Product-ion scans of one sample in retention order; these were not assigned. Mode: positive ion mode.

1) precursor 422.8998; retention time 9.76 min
240.9191 100
308.9079 80
216.9275 68
300.8870 51
280.9110 47
360.8575 39
222.9067 37
163.0399 27
158.9677 27
360.8129 25
226.9420 24
200.9307 23
262.8997 19
420.8154 19

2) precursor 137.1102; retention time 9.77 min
137.1047 100
136.0959 22

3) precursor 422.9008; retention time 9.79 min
308.9042 100
240.9178 48
376.8959 48
242.9144 26
226.9543 25
222.9136 25
223.9066 24
286.9400 20
158.9655 18
287.1312 18
308.9763 16
90.9776 12
377.8887 11
378.8940 11

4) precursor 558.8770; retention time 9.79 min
240.9146 100
382.8299 79
468.8486 72
241.9240 69
222.9070 67
376.8693 62
332.9090 57
348.8879 53
478.7785 53
300.8811 53
494.8221 53
286.2521 52
242.8461 51
429.9959 51

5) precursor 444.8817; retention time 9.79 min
242.9257 100
443.0097 54
167.0412 44
344.8140 41
174.9326 39
172.9758 39
277.0603 36
323.8322 35
96.9207 34
203.0694 31
226.9517 28
414.0255 26
243.0779 24
330.2097 23

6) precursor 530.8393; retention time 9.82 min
226.9535 100
158.9616 41
326.8825 37
186.0039 26
444.0866 20
90.9693 18
360.8502 18
294.9334 17
438.7648 17
368.8624 16
465.2284 15
528.3861 12
331.8530 10
421.2226 10

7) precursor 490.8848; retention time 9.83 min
240.9216 100
308.9029 96
400.8372 56
444.8895 54
376.8978 41
226.9534 40
376.9349 40
219.0055 40
184.8899 37
489.3796 31
343.0295 31
398.8763 29
400.8058 28
322.8801 27

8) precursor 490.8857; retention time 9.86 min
444.8798 100
240.9177 97
262.9098 70
308.9102 61
376.8868 57
426.8265 48
471.7818 48
300.8849 45
489.3122 45
226.9417 42
426.8863 42
80.9474 39
360.8332 39
244.8925 39

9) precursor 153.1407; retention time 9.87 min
153.1383 100
111.0617 10

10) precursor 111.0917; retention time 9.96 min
111.0900 100
79.0162 46
88.0227 27
106.0143 17
85.9492 13
91.0284 12
84.9434 12
97.0265 4
97.0046 2

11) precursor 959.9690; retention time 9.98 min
959.9686 100
686.0826 10
926.6062 8
791.6824 6
871.5933 5
876.9053 5
890.5557 5
914.5872 4
869.4948 4
636.0583 4
934.1234 4
925.5884 3
356.2419 3
915.5701 2

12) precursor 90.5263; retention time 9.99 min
88.0232 100
79.0171 39
82.5350 6
90.5269 5

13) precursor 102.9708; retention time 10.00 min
84.9595 100
102.9704 39
88.0216 28
97.0272 16
98.0286 4
99.0289 4
83.0392 3
91.0279 3
84.9904 3
97.9907 2

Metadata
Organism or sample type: Homo sapiens
MS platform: maXis
Study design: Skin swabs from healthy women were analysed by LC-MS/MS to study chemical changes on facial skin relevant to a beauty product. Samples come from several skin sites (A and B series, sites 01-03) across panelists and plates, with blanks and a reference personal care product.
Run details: clinical group: healthy; material: facial skin swab; method: C18 reverse phase, ESI positive, maXis; extract: ethanol-water 1:1
Dataset: Shiseido skin samples
